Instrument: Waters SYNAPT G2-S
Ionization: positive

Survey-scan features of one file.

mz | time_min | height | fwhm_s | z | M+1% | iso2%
823.429 | 6.69 | 5.4e3 | 39 | - | - | -
823.148 | 6.75 | 1.2e4 | 26 | - | - | -
848.551 | 6.75 | 8.2e3 | 26 | - | - | -
848.682 | 6.75 | 8.1e3 | 21 | 3 | 110 | -
848.708 | 6.75 | 8.1e3 | 34 | 2 | 78 | -
824.365 | 6.75 | 7.6e3 | 30 | - | - | -
823.049 | 6.75 | 7.1e3 | 30 | - | - | -
848.519 | 6.75 | 7.1e3 | 34 | 3 | 187 | -
846.703 | 6.75 | 7.0e3 | 34 | 2 | 79 | -
848.457 | 6.75 | 6.9e3 | 42 | 3 | 90 | -
824.100 | 6.75 | 6.7e3 | 30 | - | - | -
847.554 | 6.75 | 6.6e3 | 51 | - | - | -
849.515 | 6.75 | 6.5e3 | 39 | - | - | -
846.910 | 6.75 | 6.5e3 | 39 | - | - | -
824.270 | 6.75 | 5.4e3 | 34 | - | - | -
848.388 | 6.75 | 5.0e3 | 47 | - | - | -
847.459 | 6.75 | 4.9e3 | 46 | - | - | -
829.141 | 6.75 | 4.9e3 | 30 | - | - | -
845.066 | 6.75 | 4.7e3 | 30 | - | - | -
843.595 | 6.75 | 4.5e3 | 34 | - | - | -
848.922 | 6.75 | 4.4e3 | 34 | - | - | -
848.006 | 6.81 | 1.7e4 | 26 | 1 | 52 | -
843.902 | 6.81 | 1.1e4 | 25 | - | - | -
843.827 | 6.81 | 7.9e3 | 25 | - | - | -
843.161 | 6.81 | 6.6e3 | 35 | - | - | -
832.428 | 6.81 | 5.3e3 | 55 | - | - | -
848.966 | 6.81 | 5.3e3 | 63 | - | - | -
830.516 | 6.81 | 4.0e3 | 34 | - | - | -
823.003 | 6.89 | 7.5e3 | 38 | - | - | -
849.745 | 6.89 | 4.1e3 | 51 | - | - | -
823.113 | 7.10 | 4.5e3 | 17 | - | - | -
261.109 | 7.18 | 3.0e4 | 21 | - | - | -
462.265 | 7.44 | 7.0e3 | 17 | - | - | -
271.188 | 7.59 | 7.7e3 | 12 | - | - | -
486.620 | 7.59 | 3.9e3 | 24 | - | - | -
616.174 | 7.79 | 1.8e4 | 26 | 1 | 42 | 9
491.294 | 7.79 | 8.7e3 | 24 | - | - | -
513.311 | 7.79 | 8.1e3 | 34 | 2 | 61 | -
557.337 | 7.79 | 6.3e3 | 16 | - | - | -
469.286 | 7.87 | 1.1e4 | 34 | 2 | 45 | -
